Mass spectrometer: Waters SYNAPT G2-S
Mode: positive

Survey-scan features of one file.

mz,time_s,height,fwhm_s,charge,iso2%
203.107,198,2.8e3,32,-,-
313.109,198,2.3e3,29,-,-
229.141,198,1.7e3,25,-,-
245.078,198,1.5e3,17,-,-
293.172,198,1.3e3,34,-,-
323.147,198,1.1e3,61,-,-
321.168,198,8.5e2,106,-,-
139.076,198,8.1e2,25,-,-
429.117,203,2.8e3,20,-,-
337.162,203,1.8e3,29,-,-
277.104,203,1.7e3,49,-,-
501.173,203,1.6e3,24,-,-
306.136,203,1.4e3,77,-,-
175.148,203,1.4e3,77,-,-
207.066,203,1.1e3,25,-,-
207.110,203,1.1e3,28,-,-
445.167,207,2.7e3,17,-,-
282.131,207,2.6e3,20,-,-
423.125,207,2.5e3,24,-,-
356.207,207,1.8e3,25,-,-
236.172,207,1.0e3,28,-,-
447.196,212,3.4e3,24,-,-
367.135,215,3.7e3,49,-,-
401.115,215,3.5e3,45,-,-
163.112,215,3.3e3,17,-,-
507.239,215,1.9e3,20,-,-
255.158,215,1.2e3,32,-,-
411.234,215,6.9e2,57,-,-
359.130,219,3.4e3,20,-,-
365.119,219,2.5e3,25,-,-
368.206,219,1.9e3,15,-,-
394.197,219,1.2e3,25,-,-
367.173,219,7.8e2,20,-,-
153.055,223,3.4e3,17,-,-
221.116,223,2.6e3,17,-,-
203.106,223,2.5e3,17,-,-
469.202,223,2.5e3,25,-,-
173.079,223,2.0e3,17,-,-
281.101,223,1.8e3,32,-,-
273.050,223,1.5e3,20,-,-
